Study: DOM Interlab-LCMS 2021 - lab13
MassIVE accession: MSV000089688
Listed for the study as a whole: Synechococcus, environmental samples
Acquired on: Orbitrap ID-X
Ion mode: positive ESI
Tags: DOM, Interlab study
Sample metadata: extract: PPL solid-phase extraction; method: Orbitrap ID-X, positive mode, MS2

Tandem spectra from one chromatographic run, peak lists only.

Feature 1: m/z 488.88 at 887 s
ProductMz,I
97.20,54
107.19,47
109.21,52
125.22,165
153.24,66
173.54,180
185.30,181
203.33,999
204.33,92
231.39,45
488.85,154

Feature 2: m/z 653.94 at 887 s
ProductMz,I
465.69,84
480.73,56
503.74,108
504.75,35
535.80,178
536.81,70
551.81,41
561.81,36
579.83,551
580.84,220
593.87,37
594.87,241
595.88,70
621.89,121
622.89,57
653.95,999

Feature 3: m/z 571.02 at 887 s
ProductMz,I
87.13,56
89.15,999
90.15,41
133.22,858
134.22,67
173.54,41
173.55,42
177.29,270
221.36,43
283.46,54
371.60,931
372.60,198
553.98,55
571.02,219

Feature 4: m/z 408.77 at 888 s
ProductMz,I
89.15,410
130.22,62
133.22,245
151.25,67
173.54,54
177.29,52
195.32,999
196.32,63
197.39,42
391.73,41

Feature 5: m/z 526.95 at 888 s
ProductMz,I
71.16,79
85.19,62
87.13,69
89.15,999
90.15,135
117.21,56
130.21,55
133.22,954
134.22,164
173.54,379
177.08,40
177.29,266
178.29,90
225.16,44
284.36,40
327.53,831
328.53,738
329.53,155
339.39,45
351.77,50
371.60,92
496.74,47
510.91,58
511.89,78

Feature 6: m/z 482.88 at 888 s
ProductMz,I
85.19,58
89.15,999
90.15,133
101.16,74
109.21,79
127.24,88
133.22,654
134.22,124
146.84,40
155.26,46
177.29,219
178.29,87
195.32,72
283.46,911
284.46,662
285.46,122
327.52,67
466.85,77
467.82,138

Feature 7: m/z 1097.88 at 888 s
ProductMz,I
104.46,51
104.77,42
114.45,48
114.46,56
115.83,52
122.85,67
135.15,62
137.49,59
145.22,63
150.40,63
167.19,67
170.55,62
173.54,357
173.55,999
197.24,71
204.29,79
431.58,88
620.33,103
643.65,88
966.76,99

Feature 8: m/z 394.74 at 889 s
ProductMz,I
89.15,502
130.22,53
133.22,282
151.25,48
173.54,90
177.29,64
195.32,999
196.32,69
377.70,48

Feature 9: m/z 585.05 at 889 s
ProductMz,I
87.13,56
89.15,855
90.15,47
133.22,770
134.22,41
173.54,209
177.29,233
283.46,64
371.60,999
372.60,201
585.05,293

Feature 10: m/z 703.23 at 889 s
ProductMz,I
82.43,55
87.10,54
87.13,74
89.15,999
90.15,57
104.18,47
130.22,53
130.36,55
133.22,859
134.22,69
146.83,56
146.84,69
146.85,99
146.86,77
150.97,47
160.00,47
173.54,119
177.29,236
191.95,46
214.36,51
221.36,72
327.20,50
334.23,50
340.54,56
404.58,57
461.71,74
503.81,663
504.81,231
524.20,51
607.81,63
693.86,50
703.17,74
703.24,379

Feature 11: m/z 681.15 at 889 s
ProductMz,I
173.55,86
383.52,90
439.64,310
440.64,99
495.76,999
496.76,337
551.88,770
552.88,349
607.99,712
609.00,345
663.34,81
664.11,971
665.12,667

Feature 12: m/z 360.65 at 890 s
ProductMz,I
140.74,16
173.54,58
300.57,389
301.57,81
310.56,93
328.59,396
329.59,79
360.57,54
360.61,23
360.62,19
360.65,999
360.72,57

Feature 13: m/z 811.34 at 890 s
ProductMz,I
95.18,88
109.21,53
121.22,61
123.24,53
173.54,215
173.55,262
191.19,80
197.86,46
207.91,42
210.03,47
217.26,45
236.32,51
237.46,94
239.47,85
240.48,41
256.74,48
277.49,46
297.57,116
308.73,49
311.57,721
312.57,178
313.58,999
314.59,308
455.79,49
537.80,85
537.98,48
538.81,51
539.82,201
540.83,99
550.03,787
551.04,481

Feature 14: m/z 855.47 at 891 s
ProductMz,I
94.39,43
97.09,46
97.57,57
98.67,45
99.40,55
102.80,49
105.94,53
110.71,59
111.85,52
116.70,61
119.58,62
139.96,79
144.78,73
173.54,999
176.87,92
212.38,82
215.34,234
240.50,85
297.57,312
298.58,107
333.39,90
481.75,98
488.99,115
615.98,88

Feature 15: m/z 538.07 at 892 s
ProductMz,I
281.57,334
282.56,999
283.56,233
299.60,323
300.61,80
538.07,307

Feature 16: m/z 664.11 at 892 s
ProductMz,I
173.54,54
327.40,45
383.52,168
439.64,479
440.64,133
495.76,999
496.76,353
551.88,498
552.88,202
607.99,413
609.00,201
664.11,342

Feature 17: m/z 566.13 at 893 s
ProductMz,I
281.57,262
282.56,999
283.56,190
299.60,322
300.61,73
309.63,351
310.62,859
311.62,195
327.66,334
328.67,79
566.13,729

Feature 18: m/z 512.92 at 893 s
ProductMz,I
75.10,43
78.88,47
89.15,999
90.15,104
94.95,46
97.20,55
133.22,719
134.22,142
173.54,168
173.55,73
173.55,84
177.29,239
178.29,87
203.33,69
221.36,63
283.45,55
319.22,45
327.53,421
328.53,416
329.53,130
372.38,44
492.94,41
496.89,53
497.86,149

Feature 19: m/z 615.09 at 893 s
ProductMz,I
87.13,51
89.15,920
130.22,107
133.22,974
134.22,65
173.54,180
177.29,281
221.36,59
283.46,47
371.60,51
415.67,999
416.67,257
615.09,561

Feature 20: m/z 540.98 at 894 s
ProductMz,I
87.13,85
89.15,999
90.15,72
101.16,106
102.86,48
133.22,916
134.22,133
144.21,66
173.54,219
173.55,96
177.29,209
178.29,81
216.25,49
234.13,49
239.39,70
252.80,48
327.53,793
328.53,521
329.53,133
371.60,118
416.46,53
524.95,58

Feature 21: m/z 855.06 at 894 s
ProductMz,I
114.19,183
123.45,64
139.17,83
142.57,71
149.98,76
153.30,69
161.92,73
167.22,123
173.54,999
173.55,343
177.17,91
180.06,75
180.17,72
225.27,96
285.29,128
297.37,91
297.57,132
299.36,303
302.11,80
333.89,82
345.32,104
355.42,235
358.41,97
359.38,418
360.38,146
371.47,118
378.78,97
387.97,84
399.11,100
415.45,198
416.45,188
458.73,83
562.27,98
564.63,104
600.74,106
799.03,103

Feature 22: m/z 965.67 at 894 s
ProductMz,I
108.29,42
109.65,47
120.55,60
123.31,54
128.87,51
132.92,49
133.22,103
133.51,57
158.32,66
173.54,999
173.98,74
185.38,68
221.76,70
252.74,68
334.61,78
432.72,82
453.53,82
457.37,77
490.58,76
495.72,85
901.26,89

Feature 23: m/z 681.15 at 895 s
ProductMz,I
383.52,86
439.64,316
440.64,94
495.76,999
496.76,347
551.88,713
552.88,314
607.99,620
609.00,331
664.11,821
665.12,524

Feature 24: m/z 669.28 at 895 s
ProductMz,I
173.54,161
173.55,65
283.54,999
284.55,203
311.60,994
312.61,237
669.28,770

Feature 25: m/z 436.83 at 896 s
ProductMz,I
71.16,999
85.19,699
89.15,88
97.20,64
99.21,108
103.18,45
113.24,63
117.21,255
169.36,78
173.54,177
175.31,57
195.32,56
227.46,203
239.39,57
285.56,345
286.57,52
419.79,815
420.79,156
436.77,63

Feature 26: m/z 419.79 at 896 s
ProductMz,I
71.16,999
83.17,51
85.19,655
97.20,73
99.22,42
113.24,51
117.21,188
169.36,47
171.31,46
173.54,306
193.33,40
227.46,90
285.56,122
419.79,95

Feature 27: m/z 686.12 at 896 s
ProductMz,I
83.03,48
91.50,52
110.07,55
133.22,57
138.65,56
146.84,79
146.85,73
173.02,55
173.54,132
183.82,50
220.29,48
343.71,51
359.38,63
429.52,63
686.12,999

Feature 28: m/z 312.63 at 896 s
ProductMz,I
59.37,59
62.63,59
63.69,56
67.98,63
77.48,65
81.56,55
95.82,57
100.24,63
128.90,60
133.02,63
140.12,56
148.32,57
160.29,58
173.54,312
200.40,64
232.28,67
240.38,59
256.52,407
274.87,61
295.97,64
297.59,87
312.51,84
312.64,389
312.67,999

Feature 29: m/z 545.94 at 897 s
ProductMz,I
75.70,50
78.76,44
89.15,64
93.74,51
128.33,52
148.83,46
151.25,120
173.54,134
173.55,246
197.99,48
255.48,311
283.54,143
310.75,54
319.22,51
393.13,59
393.21,54
417.22,50
438.16,51
520.68,52
545.94,999

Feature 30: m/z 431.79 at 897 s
ProductMz,I
89.15,45
105.14,92
147.24,175
148.22,999
149.23,54
165.27,422
166.27,49
173.54,64
309.59,65
309.63,289
310.62,67
310.64,56
431.72,81
431.75,53
431.79,256

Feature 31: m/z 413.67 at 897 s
ProductMz,I
72.03,33
131.78,33
154.37,30
165.64,30
173.54,241
173.55,198
193.32,35
194.14,35
220.65,32
221.93,38
279.51,36
308.60,43
413.67,70
413.70,98
413.73,999

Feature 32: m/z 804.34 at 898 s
ProductMz,I
89.15,42
173.54,195
173.55,66
301.44,62
413.68,999
414.68,416

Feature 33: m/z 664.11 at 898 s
ProductMz,I
173.53,65
173.55,217
309.58,42
337.59,46
383.52,67
384.52,107
385.53,96
439.64,108
440.64,406
441.65,381
495.76,95
496.76,688
497.77,999
498.77,153
552.88,279
553.88,682
554.89,83
609.00,101
610.00,829
611.01,149

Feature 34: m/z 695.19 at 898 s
ProductMz,I
91.71,42
95.38,52
148.10,48
158.51,51
173.05,44
173.54,558
216.61,45
219.11,50
224.66,45
309.59,217
310.59,156
311.60,288
312.61,207
439.64,211
440.64,203
441.65,56
495.76,311
496.76,999
497.77,177
551.88,212
552.88,681
553.88,151
607.99,95
609.00,664
610.00,269
614.43,47
664.11,56
665.12,953
666.12,420

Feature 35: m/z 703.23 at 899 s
ProductMz,I
173.54,87
383.52,79
439.64,392
495.76,999
511.00,53
551.88,650
608.00,588
664.12,731

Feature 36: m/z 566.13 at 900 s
ProductMz,I
173.54,91
173.55,64
281.57,304
282.56,982
283.56,196
299.60,249
300.61,71
309.63,291
310.62,999
311.62,217
327.66,261
328.67,54
566.13,528

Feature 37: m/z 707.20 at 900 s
ProductMz,I
173.53,48
173.54,251
173.55,45
383.52,63
439.64,338
440.64,124
441.65,55
495.76,999
496.76,504
497.77,150
551.88,658
552.88,310
553.88,127
607.99,556
609.00,340
610.00,123
611.01,41
664.11,782
665.12,608
666.12,213

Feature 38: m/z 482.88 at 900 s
ProductMz,I
89.15,706
130.22,79
133.22,576
177.29,168
195.32,52
239.39,44
283.46,999
284.46,133
465.84,54
482.88,66

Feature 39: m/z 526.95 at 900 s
ProductMz,I
89.15,809
133.22,756
134.22,55
173.54,76
177.29,170
283.46,58
327.53,999
328.53,208
509.91,68
526.95,179

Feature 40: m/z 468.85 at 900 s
ProductMz,I
89.15,688
133.22,524
177.29,163
239.39,100
283.46,999
284.46,122
451.81,91
468.86,41
